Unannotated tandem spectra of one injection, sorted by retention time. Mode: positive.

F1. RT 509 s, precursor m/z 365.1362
320.1500 100
289.2946 94
151.1121 79
97.0674 77
305.0534 77
185.1008 73
331.1909 70
221.1185 67
363.3767 63
363.3301 56
287.1829 53
347.3330 51
87.0435 50
332.3210 43
363.2469 34

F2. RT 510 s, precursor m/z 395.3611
395.3636 100
133.1018 28
145.1027 21
117.0671 20
105.0666 19
173.1313 18
249.1475 15
255.2013 13
379.2212 12
295.2208 11
105.0346 11
213.1120 11
236.2447 11
160.1154 11
357.2358 11
95.0526 11
83.0831 10
215.1768 10
283.2490 9
185.1196 9
393.2456 9
393.3181 9
285.2563 8
311.2758 8
327.1943 8
275.2634 8
202.1680 7
361.2366 7
354.3676 6
263.2706 6
159.1222 6
241.1888 6
199.1417 5
159.8738 3
110.0681 2

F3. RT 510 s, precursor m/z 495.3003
195.1037 100
493.2213 93
211.1070 80
269.2505 74
95.0497 73
249.2182 73
117.0928 62
297.2130 59
251.1622 58
141.0897 57
493.3682 56
221.1458 53
492.3619 50
124.0513 48
367.2081 48
323.2861 41
270.2494 39
255.2339 39
265.2147 37
325.2412 37
267.1702 36
367.3001 36
216.1293 35
253.1693 35
375.2516 35
417.3546 34
434.3232 32
311.1724 31
493.2944 31
267.1385 29
281.2894 29
455.3289 27
447.1124 25
476.3779 22
421.3734 21
247.2274 16

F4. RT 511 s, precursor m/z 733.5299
733.5330 100
117.0879 8
731.5023 5
291.2040 5
233.1675 4
101.0766 3
231.1502 3
197.1268 3
581.4126 3
505.3730 3
175.1439 3
472.1829 3
679.4355 3
713.5535 3
91.0451 3
353.1568 3
115.0746 2
407.2815 2
175.1237 2
516.4100 2
234.1818 2
396.3408 2
301.1715 2
339.2541 2
365.1479 2
731.5850 2
715.7032 2
308.1397 2
730.4921 2
474.1866 2
239.1598 2
450.3672 2
229.0956 2
306.3079 2
246.1782 2
458.2557 2

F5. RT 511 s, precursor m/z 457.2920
129.0969 100
301.2979 65
337.1736 65
177.1307 57
111.1159 55
183.1038 54
265.1179 53
121.1025 48
239.0909 45
181.0710 44
197.1212 42
455.3542 36
353.3046 30
403.2386 30
347.1860 29
287.1617 16

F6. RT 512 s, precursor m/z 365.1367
365.1354 100
266.2330 13
249.0779 8
260.2479 8
253.2586 7
262.2677 7
287.1721 6
363.1726 6
347.1517 6
165.0561 5
303.2261 4
265.1463 3

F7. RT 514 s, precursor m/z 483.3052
483.3052 100
425.2045 7
156.0543 7
425.3462 6
481.2290 6
441.3065 5
186.1133 5
449.3613 5
205.1605 5
223.1785 5
480.4273 5
283.2233 4
481.2804 4
467.4257 4
283.1587 4
235.0504 4
424.3710 4
481.3527 4
262.2443 4
480.5691 4
251.1205 4
436.3602 4
382.2808 4
449.2220 3
281.2688 3
349.3333 3
397.2107 3
481.3952 2

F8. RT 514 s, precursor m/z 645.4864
645.4838 100
643.4435 21
223.1356 15
173.0732 14
642.6123 13
479.3283 13
381.3253 12
181.1153 12
337.0996 12
190.1105 11
284.2575 11
108.0556 11
335.1850 11
235.1552 10
426.2241 10
495.3904 10
311.2568 10
567.3078 10
642.4592 10
375.2554 10
209.1065 9
282.2456 9
347.2277 9
376.1741 9
205.1317 9
292.2141 9
166.0984 8
637.9913 8
320.2791 8
251.1183 8
297.2328 7
245.1419 7
593.5248 7
627.4573 7
336.2116 7
175.1346 6

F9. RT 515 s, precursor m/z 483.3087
229.1323 100
237.2124 86
281.2401 84
111.0817 77
257.1367 76
481.3545 76
235.1048 75
230.1450 71
100.0418 69
123.0309 69
133.1001 65
195.1194 65
123.1094 63
85.0227 60
266.0732 58
389.2220 58
349.1551 57
466.3981 57
184.1294 55
465.3508 55
183.1373 54
253.1767 52
295.1561 45
177.1016 40
309.2542 39
467.3766 39
283.1143 28
229.2604 20

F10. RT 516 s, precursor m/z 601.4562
174.0291 100
117.0917 94
99.0787 85
311.2361 77
87.0347 75
139.0479 73
119.0886 69
393.3131 68
345.2462 66
598.2943 66
261.1340 57
580.5155 55
191.1785 54
177.1128 53
187.0633 53
541.4603 48
251.1603 47
373.3224 47
125.0962 45
490.2489 45
403.2522 44
582.4318 44
283.2239 42
297.1908 42
299.1457 42
598.5164 42
564.4321 41
97.1062 39
261.0688 36
295.2536 36
363.2068 35
599.4355 34
128.0695 33
188.1371 31
362.2197 29
515.3492 29

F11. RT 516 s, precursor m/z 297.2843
265.2530 100
233.2289 55
247.2434 48
295.2602 45
248.2455 28
97.0597 26
251.2298 25
181.2019 24
185.1432 24
111.1153 24
165.1207 23
252.2366 23
109.0973 22
93.0603 21
223.2188 21
255.2291 19
97.0981 18
266.2544 18
251.2544 18
279.2500 18
139.1406 17
257.2394 16
195.1470 16
155.1673 15
177.1653 13
278.0052 12
281.1280 11
205.1887 10

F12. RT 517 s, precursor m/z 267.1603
167.1009 100
265.1602 73
97.0722 67
231.1410 67
223.0737 55
265.2453 28
210.1297 14

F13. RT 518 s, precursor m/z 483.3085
483.3094 100
481.3816 6
284.1262 5
222.1960 5
481.2065 5
153.0188 4
230.1526 4
113.0546 4
209.0831 3
279.1555 3
322.2253 3
465.3322 3
250.1811 3
149.1301 3
229.1976 3
277.1588 3
333.1616 3
480.5092 3
229.1436 3
442.3100 3
467.2987 3
223.1973 3
403.3093 3
363.2037 3
447.3225 3
227.2504 2
353.1849 2
256.2637 2
317.1456 2
311.2599 2
443.2998 2
480.5570 2
463.4709 2
423.2905 2
125.1449 2
291.2941 1

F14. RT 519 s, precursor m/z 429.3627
429.3585 100
427.3093 19
195.0824 10
185.1364 9
174.1450 8
203.1013 8
411.4153 8
412.2937 8
427.3535 8
95.0782 7
199.1352 7
241.1044 7
411.3510 7
149.0881 7
121.0639 6
201.1701 6
165.0944 6
263.1930 6
203.1792 5
258.1197 5
267.1465 5
393.3275 5
427.2588 5
271.2268 5
303.2845 5
253.1846 4
369.3002 4
392.2827 4
146.9685 4
286.2276 4
427.4678 4
396.2594 3
414.2368 3
427.5062 3
414.8696 3
387.3150 1

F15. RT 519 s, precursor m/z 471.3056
471.3118 100
469.3779 13
297.2762 9
195.1030 8
200.1309 8
338.3120 7
196.0714 7
469.3220 6
469.2122 6
123.1128 6
261.1133 5
120.0535 4
370.9455 2
301.1806 2

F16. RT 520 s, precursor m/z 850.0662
808.0062 100
850.0568 52
847.5834 18
117.0928 15
809.0551 14
675.9935 11
324.9347 10
655.9741 10
509.3220 10
185.9516 9
675.9622 9
407.2074 9
203.1835 9
347.2954 9
411.9333 8
452.9344 8
176.1531 8
589.4615 8
807.9348 8
282.2536 7
480.3000 7
708.1731 7
157.1253 7
349.9754 7
366.2325 7
360.9453 7
847.5159 7
268.9258 7
264.9985 7
808.9813 7
175.9905 6
113.0625 6
641.6188 6
237.1143 6
401.1880 6
267.2217 6

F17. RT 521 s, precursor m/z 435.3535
98.9822 100
433.3327 18
109.0938 13
183.1154 13
304.1645 11
433.2427 11
179.1004 11
267.1520 10
267.1754 10
435.3533 9
149.0671 9
260.1683 7
395.3545 7
301.0921 7
433.2788 5
433.3756 4
321.1236 3

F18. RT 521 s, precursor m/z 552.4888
314.2679 100
273.1722 80
280.2592 75
281.2567 71
550.6140 57
534.4172 54
323.0819 53
117.0894 46
482.3124 45
252.2678 42
207.1396 40
281.2171 40
354.3605 39
285.1702 38
309.2354 38
240.2365 37
272.2559 36
281.2890 35
295.2789 35
341.9350 34
437.2877 33
416.3661 32
537.4193 32
339.2862 31
311.2566 29
251.1464 28
299.1832 27
534.4918 27
286.0022 26
403.3391 26
262.2546 26
299.2554 26
325.2725 26
331.2531 26
549.4088 26
371.1117 25

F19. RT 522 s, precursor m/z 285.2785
285.2814 100
243.1412 13
183.1410 13
174.1377 12
257.2666 12
177.1696 9
267.1882 8
257.2438 8
283.1581 8
187.1713 8
227.1633 5
167.1405 5
167.0359 4

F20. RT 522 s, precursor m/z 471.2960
85.1006 100
414.3603 99
345.1704 94
127.0867 90
143.0998 85
353.2955 81
454.2873 76
197.1812 73
199.0921 72
469.3610 71
431.1856 68
211.1892 67
409.3747 67
283.1768 65
170.9754 63
199.1232 57
307.0428 54
95.0517 53
395.3476 51
297.2723 44
437.3639 44
467.1696 39
123.0714 33
407.2803 32
468.3499 29
203.1364 27

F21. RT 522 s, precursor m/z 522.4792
284.2576 100
504.4791 88
280.2616 81
266.2465 58
256.2773 34
267.2335 28
191.1798 27
248.2408 27
147.0628 27
254.1434 27
519.3267 27
243.2278 26
240.0556 25
520.2665 25
277.2489 24
97.1012 23
185.1659 22
256.1842 22
239.1651 21
167.1092 21
152.1105 21
213.1181 21
240.2318 20
241.1893 20
225.2229 20
299.2848 19
249.2180 18
363.2767 18
135.1184 18
311.1421 18
298.2789 17
520.1360 16
365.2213 16
379.1797 16
520.2271 14
343.3013 13

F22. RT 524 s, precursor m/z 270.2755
270.2734 100
235.1972 18
180.1012 16
185.9794 12
209.1088 10
155.0859 6
157.1819 6

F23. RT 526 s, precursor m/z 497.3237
494.5303 100
250.2596 88
241.0717 86
495.0705 80
281.2471 71
395.2927 71
85.0616 70
436.3616 67
281.3039 66
312.2977 65
457.3425 63
239.2448 62
252.2521 58
476.4612 58
494.5782 56
328.2911 55
457.3078 52
223.2264 49
453.4454 46
439.2258 45
433.3528 44
436.2042 43
440.2198 43
495.8066 41
489.7899 38
461.4224 36
494.4477 36
495.5143 35
181.0724 33
227.1989 33
267.1641 33
309.2051 18
495.2417 12

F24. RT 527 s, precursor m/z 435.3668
98.9811 100
433.3285 47
262.1555 15
421.3629 15
197.9706 13
347.2577 13
164.9982 12
210.1846 12
116.9970 11
235.2013 10
198.0166 10
116.9820 10
271.2040 9
384.9685 8
375.2270 7
279.1526 7
267.1772 6
359.2407 5
269.0549 5
269.1607 4

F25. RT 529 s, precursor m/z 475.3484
149.0621 100
163.0748 76
295.2589 59
475.3484 31
473.2730 25
227.1786 24
436.3597 23
138.0911 22
309.2914 21
164.0813 21
165.1337 21
105.0379 19
93.0716 19
310.2643 19
472.3177 19
227.2104 16
311.2979 15
473.3038 14
109.0640 14
247.2561 14
121.0993 13
311.2760 13
179.9875 13
309.2753 13
473.3401 13
193.1559 12
170.0969 11
247.0317 11
269.1872 11
435.3264 9
306.1227 8
473.4060 8
404.9284 6
98.9782 6
149.1194 5

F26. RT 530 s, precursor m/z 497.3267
497.3313 100
98.9875 38
293.1946 13
288.3143 12
127.0856 10
494.3620 10
436.3752 10
163.0756 8
318.9362 8
495.5559 8
391.3010 8
476.4360 8
494.5529 8
436.3526 8
357.2509 7
483.3963 7
181.1185 7
435.2203 7
323.3345 7
385.3448 6
435.3439 6
494.5753 6
478.4990 5
450.4417 4
301.2333 2
223.0841 2
267.1668 2

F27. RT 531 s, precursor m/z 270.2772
209.1596 100
111.1136 96
254.2098 93
211.1336 68
209.1304 65
251.1319 60
233.1183 59
229.2090 51

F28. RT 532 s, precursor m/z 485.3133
464.4520 100
99.0438 88
467.3289 83
207.1735 62
465.3808 62
239.1292 61
255.2471 54
236.2405 50
447.4311 50
254.2419 46
442.2946 46
465.4442 46
239.1029 43
321.1962 38
482.3469 38
406.3665 34
481.8630 27
483.2622 26
165.0860 15

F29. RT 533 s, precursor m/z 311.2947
311.2990 100
309.2057 53
189.1268 51
247.2372 50
155.1092 44
213.1113 41
309.2714 38
105.0655 37
241.2163 33
109.1035 32
265.2500 32
272.2991 31
233.1524 30
266.2508 30
277.2061 27
171.1310 27
309.1526 26
115.0681 25
270.2718 24
291.1884 23
160.1120 23
275.1911 22
309.1400 18
292.1934 14
309.3004 14
143.1038 13

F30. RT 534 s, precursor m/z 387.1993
387.2022 100
385.2928 53
155.1063 36
339.3479 31
371.2241 29
203.0702 28
166.0982 23
123.1127 23
141.1167 22
141.0836 20
165.0704 20
237.1400 20
223.0664 20
385.2290 19
369.2297 19
180.1027 18
321.7337 16
263.1935 15
221.1382 15
321.3079 13
321.7059 12

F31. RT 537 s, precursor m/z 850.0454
807.9976 100
850.0391 70
809.0099 21
675.9810 10
809.9806 5
451.9502 4
543.9744 4
563.9600 4
227.9236 4
319.9316 3
431.9567 3
141.1605 3
175.1199 3
339.9300 2
228.9164 2
655.9446 2
391.9214 2

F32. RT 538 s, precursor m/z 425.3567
379.3198 100
219.2100 94
237.2172 88
425.3540 82
171.1350 78
255.2411 38
197.1147 28
380.3257 26
423.3604 26
189.1404 23
380.4094 23
251.2399 22
236.8137 22
369.3328 21
151.1142 19
238.2284 18
361.3042 17
209.1495 17
325.2270 17
127.1063 17
180.9828 16
206.1938 16
423.2523 16
125.0912 16
259.2382 15
109.0998 15
175.1341 14
238.1167 14
151.1451 14
362.3199 14
282.1506 13
198.9828 12
253.2037 12
366.3589 11
237.0322 11
237.1665 11

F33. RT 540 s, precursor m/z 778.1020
693.9919 100
736.0314 55
87.0440 34
763.5510 31
277.1479 30
313.7353 30
175.1340 27
233.1642 24
203.1167 23
721.0356 22
776.4058 22
348.0115 21
448.1005 21
429.9269 20
591.3476 20
653.5186 20
248.9053 19
204.1477 19
227.2018 18
561.9554 18
778.0932 18
429.9526 17
761.6310 16
772.2943 16
124.0864 16
135.1050 16
762.5944 16
115.0751 16
541.9708 16
159.1237 15
694.9901 15
763.2581 15
508.3582 15
549.3480 14
552.3233 14
757.6428 14

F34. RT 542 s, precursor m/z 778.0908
693.9870 100
736.0294 57
203.1317 27
561.9576 27
87.0426 26
255.2188 20
693.9162 20
200.1301 19
694.9994 18
297.2780 17
269.0302 17
99.0703 16
501.9104 15
204.1104 15
244.1967 15
410.8842 14
157.1195 14
192.1782 14
219.1780 14
294.9258 13
191.1413 13
541.9610 13
261.1593 12
256.2315 12
269.2458 12
283.1488 12
719.5408 12
165.9197 12
705.4442 12
241.1529 12
233.1636 12
319.2151 12
291.2067 11
262.1507 11
175.9815 11
232.2098 11

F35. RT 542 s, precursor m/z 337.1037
337.1016 100
97.0999 39
147.0650 36
225.0146 32
335.2139 30
219.1531 30
298.2995 26
201.1561 26
269.2783 22
321.1269 21
335.2768 20
257.1783 9

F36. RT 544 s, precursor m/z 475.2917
419.2328 100
251.0423 88
363.1739 61
364.1696 47
475.2903 39
307.1071 34
420.2323 23
473.3055 22
98.9815 20
252.0540 15
472.3952 11
381.1882 10
473.3419 10
349.1513 9
177.1242 9
100.0447 9
437.2296 9
436.3744 8
268.2556 8
212.0998 8
239.1104 8
329.1795 7
366.1784 7
384.2505 7
429.3448 7
108.0875 6
273.1854 6
337.0897 6
308.0866 6
309.1098 6
247.1190 5
472.3279 5
360.9005 4
471.0246 4
420.5017 3
169.0801 3

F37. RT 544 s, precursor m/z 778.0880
694.0033 100
203.1248 39
736.0250 35
233.1747 34
694.9973 33
177.1118 24
87.0395 24
409.9634 23
778.0972 22
145.0840 21
293.1027 21
234.1878 21
445.3521 20
95.0863 19
349.2530 19
359.0337 19
294.2076 19
104.0767 18
581.9058 18
693.8985 17
718.3658 17
223.1337 17
297.9222 16
344.9959 16
358.0739 16
269.2610 16
418.2529 16
261.1761 15
430.2687 15
247.2420 15
433.2990 15
693.9393 15
774.7460 14
505.3513 13
603.5541 13
289.2111 12

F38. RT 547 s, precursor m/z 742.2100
299.0626 100
355.0710 62
504.1160 48
300.0581 48
175.1309 46
503.1047 35
239.0985 35
430.0768 31
429.0801 29
356.0649 26
415.0341 26
225.0354 26
233.1733 26
167.0582 25
115.0736 22
349.2605 21
523.4022 20
283.0549 19
268.9742 19
308.3382 17
361.0453 17
479.2470 17
203.1296 16
293.3028 16
133.0803 16
313.1335 16
566.4488 15
722.7144 15
431.0710 15
221.0741 15
141.1642 15
341.0120 15
363.9995 14
446.1106 14
505.1074 14
360.2530 13

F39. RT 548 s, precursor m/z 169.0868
123.0748 100
151.1515 17

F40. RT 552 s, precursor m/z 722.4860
663.4427 100
495.2572 50
551.3107 38
664.4449 37
439.1956 37
383.1305 24
607.3633 21
608.3806 19
552.3212 18
496.2556 17
665.4543 15
327.0743 11
328.0709 8
440.1897 5
441.2017 5
663.5402 5
157.1184 4
407.3004 4
685.4208 4
368.2695 4
363.1573 4
267.2293 3
619.5258 3
282.2407 3
421.3743 3
264.8409 3
237.2099 3
667.9545 3
719.4568 3
123.1069 3
251.0245 3
324.2846 3
553.3063 3
703.7229 3
704.7325 3
416.3091 3

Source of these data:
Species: Homo sapiens
MS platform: maXis
Preparation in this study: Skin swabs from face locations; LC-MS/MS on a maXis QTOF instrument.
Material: facial skin swab
Treatment: Colgate facial cleanser
Time: day 1, 4 hours after first use
Title: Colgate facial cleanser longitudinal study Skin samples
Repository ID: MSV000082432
